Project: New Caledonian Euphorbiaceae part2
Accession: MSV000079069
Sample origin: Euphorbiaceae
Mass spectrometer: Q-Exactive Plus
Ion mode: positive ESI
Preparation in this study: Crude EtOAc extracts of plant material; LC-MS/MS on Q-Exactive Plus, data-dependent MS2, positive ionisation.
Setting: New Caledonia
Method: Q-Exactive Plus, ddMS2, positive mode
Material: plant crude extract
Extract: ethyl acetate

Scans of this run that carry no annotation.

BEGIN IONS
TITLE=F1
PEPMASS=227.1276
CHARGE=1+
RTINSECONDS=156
99.044 3
107.086 3
114.091 3
151.075 6
163.075 4
165.055 3
166.062 11
167.004 5
168.078 7
177.090 4
178.099 36
179.070 4
179.104 5
181.086 100
182.091 7
194.094 26
209.117 17
END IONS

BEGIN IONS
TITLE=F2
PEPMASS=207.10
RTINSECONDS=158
115.964 4
119.086 4
123.080 3
133.065 4
137.096 3
147.080 3
149.096 4
151.075 5
161.059 11
174.984 6
175.075 5
176.083 100
177.054 6
177.088 9
184.969 30
192.077 7
207.101 29
END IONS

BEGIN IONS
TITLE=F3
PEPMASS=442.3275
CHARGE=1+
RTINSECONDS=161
96.081 4
114.091 100
132.102 5
209.165 6
227.175 9
228.159 30
229.162 3
245.185 10
340.259 5
341.241 9
358.269 5
END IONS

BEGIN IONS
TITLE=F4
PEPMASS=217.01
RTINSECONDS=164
61.011 13
119.086 5
139.000 6
157.011 100
159.117 5
161.096 4
173.132 3
174.985 4
199.148 4
END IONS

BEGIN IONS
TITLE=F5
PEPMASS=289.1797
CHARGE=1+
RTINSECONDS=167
57.071 17
64.948 25
81.070 22
95.086 27
107.086 16
109.065 27
131.086 16
145.101 17
147.081 29
149.132 16
173.096 23
203.107 16
211.148 18
215.106 24
229.158 32
233.117 100
271.169 17
289.180 23
END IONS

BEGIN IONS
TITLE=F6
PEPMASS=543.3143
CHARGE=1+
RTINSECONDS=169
107.085 3
107.144 3
114.091 5
175.884 3
187.120 3
203.053 16
363.250 59
381.260 11
383.802 3
513.302 15
543.312 100
END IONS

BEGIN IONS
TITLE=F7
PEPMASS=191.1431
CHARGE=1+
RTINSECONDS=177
71.050 28
85.065 15
93.070 12
95.049 12
105.070 19
107.086 64
109.101 65
121.065 12
121.101 52
123.080 18
131.085 38
133.101 32
135.080 30
145.101 12
147.117 27
149.132 18
173.132 52
191.143 100
END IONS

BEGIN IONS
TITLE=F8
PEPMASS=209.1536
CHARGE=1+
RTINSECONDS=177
71.050 12
95.086 16
107.086 27
109.065 82
109.101 18
121.101 20
133.101 22
135.080 27
139.112 11
149.133 22
151.112 100
168.916 11
173.132 21
185.928 19
186.927 21
191.143 81
203.938 49
209.153 35
END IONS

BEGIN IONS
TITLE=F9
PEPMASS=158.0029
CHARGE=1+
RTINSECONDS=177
55.935 28
72.938 4
74.938 4
78.997 19
88.969 5
90.948 7
97.008 30
106.992 100
107.951 6
114.972 5
115.964 10
116.005 4
117.960 6
125.003 95
128.951 37
135.945 19
146.961 10
153.956 5
END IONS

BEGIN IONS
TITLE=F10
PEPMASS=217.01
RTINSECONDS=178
61.011 11
79.022 3
139.000 7
157.011 100
157.101 5
174.985 4
END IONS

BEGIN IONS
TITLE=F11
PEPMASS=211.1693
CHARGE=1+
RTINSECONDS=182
69.070 32
71.050 47
83.086 35
93.070 37
95.086 42
97.065 25
99.044 100
107.086 29
109.101 34
121.101 25
123.117 42
133.101 27
135.117 80
149.133 26
166.160 29
175.148 38
187.916 30
188.925 31
END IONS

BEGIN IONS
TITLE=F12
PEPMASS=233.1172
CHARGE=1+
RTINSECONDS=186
128.062 13
141.070 30
143.085 71
145.101 16
151.075 16
169.065 31
170.072 13
171.080 96
172.086 14
173.096 19
174.067 45
175.075 75
186.067 38
187.075 15
188.083 62
189.091 56
201.091 91
203.106 100
END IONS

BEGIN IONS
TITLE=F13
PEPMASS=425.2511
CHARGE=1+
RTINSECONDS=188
53.895 5
79.022 7
114.092 11
425.251 100
END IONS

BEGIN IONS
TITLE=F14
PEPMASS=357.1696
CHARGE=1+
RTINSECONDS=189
81.071 3
103.055 10
107.050 4
123.080 3
131.049 31
133.065 11
135.080 11
137.060 71
151.075 22
153.055 11
161.060 8
163.075 100
164.079 3
167.070 14
175.075 11
187.075 7
193.086 13
293.117 3
END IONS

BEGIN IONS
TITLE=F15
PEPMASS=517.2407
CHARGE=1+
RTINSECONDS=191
114.092 2
332.370 1
359.809 1
452.433 1
517.240 100
END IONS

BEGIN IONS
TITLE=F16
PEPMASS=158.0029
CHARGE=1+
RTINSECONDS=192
55.935 27
72.938 5
74.938 4
78.997 19
88.969 5
90.948 7
97.008 30
106.992 100
107.951 5
114.972 4
115.964 11
117.960 6
125.003 98
128.951 34
135.945 17
146.961 9
153.956 5
END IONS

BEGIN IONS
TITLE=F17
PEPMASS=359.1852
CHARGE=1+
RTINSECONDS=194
131.049 13
133.065 22
135.081 11
137.060 100
138.067 8
151.075 10
157.065 3
163.075 40
175.075 20
188.084 7
189.091 21
344.129 4
END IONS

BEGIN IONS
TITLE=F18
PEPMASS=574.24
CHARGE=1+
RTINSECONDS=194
139.073 5
159.041 100
185.042 7
393.151 6
397.161 5
407.167 46
408.173 5
413.193 13
END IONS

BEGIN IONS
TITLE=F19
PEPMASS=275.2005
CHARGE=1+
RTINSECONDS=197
55.055 25
67.055 31
79.055 32
81.070 47
91.055 46
93.070 32
95.086 33
105.070 86
107.086 30
119.086 66
121.101 30
131.085 30
133.101 100
145.101 39
147.117 77
159.117 25
202.086 36
275.200 89
END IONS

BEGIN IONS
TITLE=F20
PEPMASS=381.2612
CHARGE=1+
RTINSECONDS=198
79.055 2
79.059 2
81.070 3
95.086 3
107.049 2
107.084 2
109.065 2
109.101 2
129.174 2
135.117 2
351.251 4
381.261 100
END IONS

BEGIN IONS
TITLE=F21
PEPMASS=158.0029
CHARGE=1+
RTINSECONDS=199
55.935 25
72.938 4
74.938 4
78.997 21
88.969 5
90.948 6
97.008 29
106.992 100
107.951 5
114.972 4
115.964 10
117.960 7
125.003 92
128.951 29
135.945 16
146.961 9
153.956 5
END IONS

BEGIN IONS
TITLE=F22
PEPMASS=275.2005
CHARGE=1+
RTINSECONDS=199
67.055 29
69.070 25
79.055 26
81.070 50
91.055 46
93.070 39
95.086 36
105.070 87
107.086 44
119.086 71
121.101 31
131.085 24
133.101 100
134.105 25
145.101 29
147.117 58
159.117 23
275.200 61
END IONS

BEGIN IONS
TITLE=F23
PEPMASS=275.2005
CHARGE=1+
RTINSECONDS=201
55.055 25
67.055 31
69.070 27
79.055 23
81.070 45
91.055 43
93.070 39
95.086 34
105.070 73
107.086 39
119.086 71
121.101 26
131.085 25
133.101 100
145.101 29
147.117 63
159.117 23
275.200 88
END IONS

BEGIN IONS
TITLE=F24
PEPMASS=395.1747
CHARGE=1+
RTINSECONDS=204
57.071 3
98.097 100
99.100 3
182.154 16
311.117 50
312.119 4
END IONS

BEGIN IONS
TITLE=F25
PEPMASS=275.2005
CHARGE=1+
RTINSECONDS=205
55.055 21
67.055 33
69.071 25
79.055 25
81.070 50
91.055 44
93.070 32
95.086 35
105.070 92
107.086 34
119.086 90
121.101 25
131.085 28
133.101 88
145.101 35
147.117 80
159.116 31
275.200 100
END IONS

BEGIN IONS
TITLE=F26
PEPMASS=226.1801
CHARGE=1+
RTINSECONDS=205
55.055 25
57.071 24
67.055 22
69.070 29
81.070 68
83.086 76
93.070 26
95.086 56
97.102 50
107.086 45
111.081 19
121.101 37
124.112 17
163.148 51
180.174 100
181.086 45
181.159 18
226.180 36
END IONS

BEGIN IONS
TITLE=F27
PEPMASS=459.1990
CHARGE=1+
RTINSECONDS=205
219.063 10
234.086 100
235.090 8
247.094 4
END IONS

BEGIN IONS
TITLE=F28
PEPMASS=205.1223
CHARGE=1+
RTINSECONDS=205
81.070 10
84.960 13
93.070 14
105.070 17
107.086 5
109.065 7
113.964 7
119.086 34
121.101 23
135.080 5
135.117 8
145.101 100
146.104 11
147.080 80
159.117 11
163.111 54
187.112 15
205.122 18
END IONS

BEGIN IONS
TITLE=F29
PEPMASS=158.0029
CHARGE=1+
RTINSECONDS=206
55.935 26
72.938 5
74.938 5
78.997 19
88.969 4
90.948 6
97.008 29
106.992 100
107.951 5
114.972 3
115.964 13
117.960 7
125.002 95
128.951 31
135.945 16
146.961 9
153.956 5
END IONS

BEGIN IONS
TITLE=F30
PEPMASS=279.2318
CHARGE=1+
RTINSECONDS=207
55.055 15
67.055 65
69.070 27
79.055 19
81.070 100
83.086 17
93.070 30
95.086 94
97.101 12
107.086 26
109.101 50
121.101 27
123.117 19
133.101 12
135.117 25
147.116 14
149.023 28
261.220 12
END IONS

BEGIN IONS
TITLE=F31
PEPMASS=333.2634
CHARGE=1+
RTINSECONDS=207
67.055 23
69.070 25
81.070 78
93.070 19
95.086 100
109.101 80
121.101 28
126.870 13
135.116 14
155.085 15
216.827 13
END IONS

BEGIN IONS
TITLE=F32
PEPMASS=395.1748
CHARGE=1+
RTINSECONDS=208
63.996 7
64.000 5
96.081 4
98.097 100
182.154 17
311.117 59
312.120 4
END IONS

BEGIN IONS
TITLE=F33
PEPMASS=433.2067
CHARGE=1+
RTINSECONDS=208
55.055 7
83.049 10
101.060 3
111.044 25
127.075 8
129.055 3
155.070 100
156.073 5
173.081 20
217.107 9
END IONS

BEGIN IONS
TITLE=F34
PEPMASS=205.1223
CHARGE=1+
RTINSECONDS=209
64.010 9
69.034 7
81.070 5
93.070 6
95.049 5
109.065 5
117.070 5
119.086 5
121.065 9
135.044 15
135.080 5
145.101 5
149.060 5
159.117 13
163.075 12
177.127 14
187.112 7
205.122 100
END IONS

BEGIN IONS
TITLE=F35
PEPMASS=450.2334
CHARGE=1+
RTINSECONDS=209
63.966 6
63.970 9
83.049 4
111.044 14
155.070 100
156.074 4
173.081 22
217.107 16
389.179 4
433.206 3
END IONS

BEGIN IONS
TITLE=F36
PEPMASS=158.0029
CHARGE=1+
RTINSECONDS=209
55.935 25
72.938 4
74.938 4
78.998 19
88.969 5
90.948 5
97.008 31
106.992 100
107.951 5
114.972 4
115.964 12
117.960 7
125.003 93
128.951 31
135.945 15
146.961 8
153.956 5
END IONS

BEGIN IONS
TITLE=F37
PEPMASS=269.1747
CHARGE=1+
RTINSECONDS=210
55.055 19
57.034 31
67.055 70
69.070 26
79.055 33
81.070 100
83.086 24
91.055 20
93.070 74
95.086 27
97.065 19
107.086 39
121.101 21
131.085 16
133.101 16
135.117 19
149.133 33
159.117 17
END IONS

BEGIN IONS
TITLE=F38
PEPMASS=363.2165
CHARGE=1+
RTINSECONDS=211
55.055 43
57.034 100
67.055 60
79.055 53
81.070 34
91.055 22
93.070 25
97.101 52
107.049 29
107.086 38
109.101 23
117.070 21
119.086 16
125.096 31
135.080 45
153.090 18
159.080 23
289.179 35
END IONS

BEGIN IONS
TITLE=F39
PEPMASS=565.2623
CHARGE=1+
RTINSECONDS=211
67.090 3
89.060 5
114.971 2
118.928 2
179.902 3
185.042 17
193.205 2
201.037 12
275.075 5
331.100 16
332.109 2
345.116 3
372.158 2
403.208 23
507.220 28
518.261 2
536.068 2
565.261 100
END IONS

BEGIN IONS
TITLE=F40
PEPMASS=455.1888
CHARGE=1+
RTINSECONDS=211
95.086 2
114.092 3
326.103 2
390.685 2
455.188 100
END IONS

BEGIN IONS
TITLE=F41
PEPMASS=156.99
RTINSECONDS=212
53.940 4
74.938 17
78.997 16
92.948 5
97.008 28
106.992 90
115.964 55
125.002 100
126.955 5
133.974 9
END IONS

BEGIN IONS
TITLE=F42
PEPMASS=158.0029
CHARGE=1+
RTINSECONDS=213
55.935 24
72.938 4
74.938 5
78.997 20
88.969 4
90.948 6
97.008 27
106.992 100
107.951 5
114.972 3
115.964 12
117.960 8
125.002 97
128.951 31
135.945 16
146.961 9
153.956 4
END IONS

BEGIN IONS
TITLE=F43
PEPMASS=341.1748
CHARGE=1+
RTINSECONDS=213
105.070 5
121.065 15
131.049 11
133.065 59
136.051 10
137.060 100
138.063 3
145.064 7
147.080 14
150.067 7
151.075 97
163.075 19
165.091 20
177.091 72
189.091 9
203.106 5
326.152 16
END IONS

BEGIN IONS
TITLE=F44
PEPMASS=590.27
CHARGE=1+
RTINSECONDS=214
89.060 8
139.073 8
159.041 65
160.045 6
185.042 4
221.080 4
309.155 4
408.170 5
411.182 6
412.184 6
418.684 4
426.200 7
427.209 100
428.211 42
510.620 4
590.263 76
END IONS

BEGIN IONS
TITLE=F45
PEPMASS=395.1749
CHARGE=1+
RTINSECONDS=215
64.949 5
98.097 100
182.154 17
311.117 51
312.119 5
END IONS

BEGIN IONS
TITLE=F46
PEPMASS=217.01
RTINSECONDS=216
61.011 15
131.085 3
139.000 9
155.070 3
157.011 100
157.101 4
159.117 5
161.096 6
173.059 4
174.985 5
202.026 34
END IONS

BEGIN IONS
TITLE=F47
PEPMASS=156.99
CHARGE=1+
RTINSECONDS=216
53.940 4
74.938 18
78.997 18
92.948 6
97.008 31
106.992 93
115.964 57
125.003 100
126.955 5
133.975 10
END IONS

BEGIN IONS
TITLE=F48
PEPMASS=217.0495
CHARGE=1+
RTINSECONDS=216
61.011 5
79.022 2
119.085 1
139.000 3
157.011 44
157.101 2
159.117 2
161.060 1
161.096 2
173.060 4
174.985 2
202.026 45
203.029 3
217.049 100
END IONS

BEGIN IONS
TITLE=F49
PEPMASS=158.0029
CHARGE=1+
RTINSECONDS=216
55.935 23
72.938 4
74.938 5
78.997 21
88.969 3
90.948 5
97.008 28
106.992 100
107.951 4
114.972 4
115.964 13
117.959 8
125.002 91
128.951 29
135.945 14
146.961 7
153.956 5
END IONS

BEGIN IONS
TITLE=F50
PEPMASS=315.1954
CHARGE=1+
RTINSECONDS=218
81.070 6
83.086 7
95.086 10
109.101 10
121.101 17
123.117 4
135.080 18
163.075 100
165.127 22
177.091 8
189.091 19
203.106 16
213.090 6
215.107 10
217.122 7
227.106 7
297.185 11
315.195 10
END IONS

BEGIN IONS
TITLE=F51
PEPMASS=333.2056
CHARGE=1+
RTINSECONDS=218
107.086 5
121.102 4
135.080 13
163.075 100
177.090 14
189.092 4
203.106 14
238.934 3
333.204 24
END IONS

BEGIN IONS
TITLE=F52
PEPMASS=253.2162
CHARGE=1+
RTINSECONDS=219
55.055 39
67.055 51
69.070 93
79.055 23
81.070 91
83.086 68
93.070 37
95.086 100
97.101 65
105.070 25
107.086 33
109.101 57
121.101 55
123.117 28
133.101 43
135.117 66
147.116 35
161.132 25
END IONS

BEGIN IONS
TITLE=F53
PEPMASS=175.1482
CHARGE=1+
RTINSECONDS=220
55.055 3
67.055 5
69.070 13
81.070 16
91.055 7
93.070 8
95.086 23
105.070 27
106.992 4
107.086 11
119.086 71
120.088 4
125.003 3
133.101 59
134.955 4
147.117 17
160.125 3
175.148 100
END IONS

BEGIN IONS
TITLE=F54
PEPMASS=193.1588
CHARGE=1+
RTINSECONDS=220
69.070 9
81.070 15
93.070 55
95.086 18
105.070 12
107.086 49
107.960 7
109.065 15
109.101 9
119.086 21
123.117 8
133.101 26
135.044 7
135.117 100
136.120 7
137.096 9
175.148 23
193.158 23
END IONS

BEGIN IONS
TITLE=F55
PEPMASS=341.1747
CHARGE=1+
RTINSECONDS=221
103.055 3
105.070 5
121.065 12
131.049 9
133.065 49
136.052 11
137.060 100
138.063 3
145.065 6
146.073 6
147.080 14
151.075 100
163.075 19
165.091 21
177.091 65
189.091 10
278.130 3
326.150 18
END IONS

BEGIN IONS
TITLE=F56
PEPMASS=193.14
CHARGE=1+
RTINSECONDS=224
72.045 4
100.076 7
119.049 100
120.053 16
193.142 11
END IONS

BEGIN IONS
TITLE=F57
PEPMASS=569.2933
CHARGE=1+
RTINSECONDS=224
59.027 2
62.925 2
156.995 2
185.042 2
189.209 1
204.824 2
407.237 14
431.189 10
445.206 4
457.207 6
471.220 4
485.233 2
487.208 2
520.109 2
569.293 100
END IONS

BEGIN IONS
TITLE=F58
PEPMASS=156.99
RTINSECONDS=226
53.940 3
72.938 3
74.938 18
78.998 18
92.948 6
97.008 32
106.992 93
115.964 63
125.003 100
126.956 5
133.975 10
END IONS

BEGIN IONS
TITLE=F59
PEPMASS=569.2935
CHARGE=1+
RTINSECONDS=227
65.979 2
185.042 1
259.079 1
331.100 3
407.240 12
408.244 1
457.204 11
458.208 1
471.220 23
472.224 4
485.234 7
487.215 3
497.239 1
511.252 1
569.293 100
END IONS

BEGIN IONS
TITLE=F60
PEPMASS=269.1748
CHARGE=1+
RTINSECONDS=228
57.034 32
67.055 74
69.070 28
79.055 31
81.070 100
83.086 24
91.054 19
93.070 73
95.086 25
97.065 20
107.086 40
117.070 17
121.101 20
131.085 13
133.101 14
135.116 12
149.132 29
159.117 24
END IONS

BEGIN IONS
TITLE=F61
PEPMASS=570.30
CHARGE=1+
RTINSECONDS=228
185.043 3
287.142 3
309.168 3
331.101 3
407.240 23
408.245 9
457.203 30
458.205 5
471.220 47
472.224 19
485.235 9
487.214 5
570.296 100
END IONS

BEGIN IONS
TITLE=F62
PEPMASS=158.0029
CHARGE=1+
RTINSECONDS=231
55.935 21
74.938 6
76.933 3
78.997 18
88.969 4
90.948 4
97.008 29
106.992 100
107.951 4
114.972 3
115.964 14
117.960 9
125.002 93
128.951 27
135.945 12
146.961 7
153.956 4
END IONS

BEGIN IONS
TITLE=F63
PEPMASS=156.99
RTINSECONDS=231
53.940 3
74.938 20
78.997 18
92.948 6
97.008 32
106.992 95
115.964 62
125.003 100
126.955 5
133.975 11
END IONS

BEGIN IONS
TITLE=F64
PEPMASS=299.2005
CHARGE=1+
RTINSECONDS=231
69.070 9
81.070 12
95.086 10
97.101 6
109.101 10
123.117 51
135.080 16
163.075 100
177.091 11
189.091 20
191.106 6
201.091 7
203.106 46
215.106 24
217.122 6
229.122 20
243.137 8
299.200 10
END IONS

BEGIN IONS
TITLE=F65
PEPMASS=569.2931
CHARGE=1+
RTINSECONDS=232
142.831 2
407.239 11
431.189 3
457.204 18
458.205 4
471.220 25
487.212 3
569.293 100
END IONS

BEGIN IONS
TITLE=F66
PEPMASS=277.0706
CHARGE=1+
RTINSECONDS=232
79.055 4
81.070 5
93.070 5
107.085 4
121.101 4
135.116 4
188.047 7
201.018 3
216.041 42
217.046 4
219.028 15
229.012 7
233.044 7
244.036 12
247.023 27
262.047 100
263.051 8
277.070 77
END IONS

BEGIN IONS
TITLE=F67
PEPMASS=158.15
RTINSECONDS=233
55.935 23
57.071 9
72.938 3
78.997 20
88.969 4
90.948 4
97.008 22
102.092 38
106.992 100
107.951 5
117.935 3
117.960 10
125.003 73
128.951 28
135.945 14
146.961 6
153.956 3
158.154 79
END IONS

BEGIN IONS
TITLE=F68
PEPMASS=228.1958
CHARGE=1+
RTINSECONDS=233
55.055 22
67.055 41
69.070 19
81.070 43
83.086 45
93.071 11
95.086 100
97.065 7
97.101 25
105.070 7
107.086 7
109.101 76
111.081 8
119.085 10
133.101 12
147.117 8
175.148 19
212.065 15
END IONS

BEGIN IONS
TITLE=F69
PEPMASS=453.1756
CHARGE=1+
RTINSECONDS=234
55.055 8
83.050 16
111.044 22
113.060 3
127.075 9
149.023 31
155.070 98
156.074 5
193.049 100
194.053 6
237.076 32
255.086 15
281.102 23
409.150 4
END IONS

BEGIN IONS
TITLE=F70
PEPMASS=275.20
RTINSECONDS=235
55.055 22
67.055 14
69.071 15
81.070 29
83.086 16
91.055 41
93.070 22
95.086 25
105.070 76
107.086 23
119.086 67
131.086 19
133.101 100
145.101 33
147.117 84
159.117 22
161.133 21
275.200 85
END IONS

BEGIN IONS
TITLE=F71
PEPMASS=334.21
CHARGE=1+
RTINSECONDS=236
111.081 11
160.088 12
163.075 11
173.096 10
188.119 20
189.124 8
197.096 27
200.119 7
213.126 9
214.134 9
239.143 8
267.174 73
268.177 28
282.198 8
285.184 23
286.188 9
300.208 100
301.211 43
END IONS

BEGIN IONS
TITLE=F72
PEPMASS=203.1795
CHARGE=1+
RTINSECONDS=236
69.071 9
81.070 26
84.960 34
93.070 16
95.086 61
105.070 34
107.086 33
109.101 45
119.086 58
121.101 21
123.117 12
133.101 42
147.117 71
161.132 27
162.973 8
175.148 20
180.984 8
203.179 100
END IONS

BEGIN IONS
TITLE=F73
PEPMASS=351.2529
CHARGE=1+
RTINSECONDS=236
67.055 31
79.055 38
81.070 64
91.055 34
93.070 82
95.086 57
105.070 42
107.086 54
119.086 66
121.101 79
133.101 77
135.117 59
145.101 36
147.117 100
149.133 43
159.117 37
161.132 71
259.206 99
END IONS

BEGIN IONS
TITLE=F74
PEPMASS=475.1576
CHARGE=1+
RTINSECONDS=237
63.913 8
63.917 13
93.070 1
114.842 1
143.815 1
236.859 1
330.684 1
475.157 100
END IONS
